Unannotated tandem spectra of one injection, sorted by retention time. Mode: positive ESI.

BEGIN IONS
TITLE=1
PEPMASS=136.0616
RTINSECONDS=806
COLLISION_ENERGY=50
89.098 999
136.062 561
END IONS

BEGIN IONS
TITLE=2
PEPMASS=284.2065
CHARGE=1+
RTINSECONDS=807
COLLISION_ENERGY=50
52.187 914
54.829 866
59.781 999
139.645 869
174.673 927
222.097 996
END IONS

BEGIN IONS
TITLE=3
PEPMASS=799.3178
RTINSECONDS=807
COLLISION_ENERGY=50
84.081 461
86.096 455
110.072 999
119.844 280
120.081 351
123.110 293
129.102 404
602.003 321
726.169 347
END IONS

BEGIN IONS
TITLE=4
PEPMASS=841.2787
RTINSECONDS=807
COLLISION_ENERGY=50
569.316 937
661.989 999
END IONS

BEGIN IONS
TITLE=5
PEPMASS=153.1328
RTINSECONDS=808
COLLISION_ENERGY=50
77.013 33
89.097 999
136.106 272
153.136 48
END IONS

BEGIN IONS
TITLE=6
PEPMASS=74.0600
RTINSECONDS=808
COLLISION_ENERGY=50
46.065 999
74.060 72
END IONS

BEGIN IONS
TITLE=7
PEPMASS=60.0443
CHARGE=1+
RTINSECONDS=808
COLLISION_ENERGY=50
42.034 20
43.018 350
60.044 999
END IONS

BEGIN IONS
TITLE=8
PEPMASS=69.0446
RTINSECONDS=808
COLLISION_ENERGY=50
69.045 999
END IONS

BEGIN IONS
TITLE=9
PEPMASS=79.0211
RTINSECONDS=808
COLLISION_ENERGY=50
63.997 182
79.021 999
END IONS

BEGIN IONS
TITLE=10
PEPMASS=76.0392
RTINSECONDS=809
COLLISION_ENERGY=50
44.390 313
64.556 350
67.859 421
76.039 999
END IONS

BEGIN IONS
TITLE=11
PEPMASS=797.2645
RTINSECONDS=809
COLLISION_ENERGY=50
921.729 999
1013.845 933
1821.105 939
END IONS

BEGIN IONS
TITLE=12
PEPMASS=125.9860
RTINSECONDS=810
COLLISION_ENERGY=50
84.960 846
92.089 354
108.045 999
END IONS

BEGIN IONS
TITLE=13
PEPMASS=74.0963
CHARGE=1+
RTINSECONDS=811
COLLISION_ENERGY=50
46.065 107
74.096 999
END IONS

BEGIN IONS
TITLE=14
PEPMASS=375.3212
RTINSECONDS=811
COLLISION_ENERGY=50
65.054 735
69.821 690
82.134 774
88.944 999
175.873 775
265.455 817
END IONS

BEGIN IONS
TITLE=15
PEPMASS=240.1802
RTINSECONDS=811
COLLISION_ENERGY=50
60.265 776
123.191 888
136.261 999
END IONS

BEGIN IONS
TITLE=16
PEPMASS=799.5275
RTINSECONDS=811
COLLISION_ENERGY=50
691.630 999
END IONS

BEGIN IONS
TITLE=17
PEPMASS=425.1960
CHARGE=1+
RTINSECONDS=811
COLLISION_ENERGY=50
72.590 447
85.282 522
169.663 469
194.655 638
219.071 999
230.292 517
278.142 603
END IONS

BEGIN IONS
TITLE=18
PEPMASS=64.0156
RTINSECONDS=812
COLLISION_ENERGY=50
51.403 999
END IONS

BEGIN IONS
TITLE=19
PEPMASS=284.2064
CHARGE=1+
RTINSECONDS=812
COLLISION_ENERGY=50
116.429 820
128.889 999
199.651 866
236.771 935
END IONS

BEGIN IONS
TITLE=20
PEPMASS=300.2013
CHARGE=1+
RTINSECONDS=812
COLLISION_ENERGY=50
51.600 849
52.723 817
53.472 805
54.978 887
80.327 877
90.497 843
166.436 852
171.609 999
294.367 968
END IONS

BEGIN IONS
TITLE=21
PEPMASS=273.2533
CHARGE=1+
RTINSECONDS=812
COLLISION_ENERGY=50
98.083 718
167.072 745
180.081 999
181.090 802
END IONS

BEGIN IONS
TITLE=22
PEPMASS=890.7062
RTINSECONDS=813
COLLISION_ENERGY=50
983.679 809
1696.292 816
3415.966 881
5147.525 999
END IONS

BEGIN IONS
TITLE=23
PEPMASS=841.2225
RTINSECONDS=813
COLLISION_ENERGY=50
612.684 999
629.896 856
END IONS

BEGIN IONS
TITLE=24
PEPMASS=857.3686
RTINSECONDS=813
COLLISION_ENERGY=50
690.993 999
END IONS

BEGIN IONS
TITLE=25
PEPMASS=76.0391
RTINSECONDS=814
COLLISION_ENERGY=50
76.040 999
END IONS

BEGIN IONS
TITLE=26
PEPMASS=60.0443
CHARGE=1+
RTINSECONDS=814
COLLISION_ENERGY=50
42.034 23
43.018 358
60.044 999
END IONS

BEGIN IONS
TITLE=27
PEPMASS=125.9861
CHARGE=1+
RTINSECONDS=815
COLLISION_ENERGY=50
62.934 267
106.940 296
108.045 999
END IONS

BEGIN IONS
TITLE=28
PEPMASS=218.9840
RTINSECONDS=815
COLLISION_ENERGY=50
65.039 875
73.906 427
93.034 607
121.028 999
154.942 419
184.055 391
194.001 402
196.087 388
END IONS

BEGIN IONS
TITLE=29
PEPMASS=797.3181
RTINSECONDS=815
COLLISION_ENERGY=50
431.589 999
END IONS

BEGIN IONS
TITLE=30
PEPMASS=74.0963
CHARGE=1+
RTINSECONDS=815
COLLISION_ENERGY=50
46.065 108
74.096 999
END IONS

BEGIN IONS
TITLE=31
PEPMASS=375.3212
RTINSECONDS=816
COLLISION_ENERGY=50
83.215 810
104.513 899
111.710 954
113.968 936
133.507 844
187.325 811
239.005 836
249.572 999
END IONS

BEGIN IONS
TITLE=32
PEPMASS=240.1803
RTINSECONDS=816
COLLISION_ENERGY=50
59.283 987
59.647 771
65.577 934
83.360 999
84.286 916
113.947 839
137.165 756
END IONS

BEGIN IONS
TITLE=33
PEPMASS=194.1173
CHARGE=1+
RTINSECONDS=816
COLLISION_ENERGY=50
56.905 57
58.065 296
107.049 215
135.044 999
194.117 455
END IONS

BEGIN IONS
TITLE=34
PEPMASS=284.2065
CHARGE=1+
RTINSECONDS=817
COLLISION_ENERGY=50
62.085 998
65.242 999
84.921 765
207.629 937
281.036 936
END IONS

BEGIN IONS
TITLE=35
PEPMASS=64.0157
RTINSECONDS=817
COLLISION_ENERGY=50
41.243 999
END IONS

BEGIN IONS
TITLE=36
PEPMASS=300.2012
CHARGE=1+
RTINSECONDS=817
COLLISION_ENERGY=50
53.651 947
61.637 886
157.745 999
182.500 957
END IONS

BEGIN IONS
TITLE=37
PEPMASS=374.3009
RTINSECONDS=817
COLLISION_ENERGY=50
51.603 834
59.790 999
71.477 884
100.400 977
104.316 788
113.716 791
123.310 940
133.354 899
291.529 968
END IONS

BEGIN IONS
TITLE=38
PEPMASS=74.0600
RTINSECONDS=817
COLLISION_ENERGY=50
46.065 999
74.060 53
END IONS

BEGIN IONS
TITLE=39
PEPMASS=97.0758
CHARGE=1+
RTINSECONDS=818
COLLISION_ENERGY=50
67.792 108
97.076 999
END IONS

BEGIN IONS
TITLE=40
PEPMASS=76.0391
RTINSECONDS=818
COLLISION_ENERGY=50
49.562 330
55.772 339
69.007 343
70.620 404
76.039 999
END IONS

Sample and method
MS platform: Thermo Orbitrap Exploris 240
Run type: pooled QC
Sample: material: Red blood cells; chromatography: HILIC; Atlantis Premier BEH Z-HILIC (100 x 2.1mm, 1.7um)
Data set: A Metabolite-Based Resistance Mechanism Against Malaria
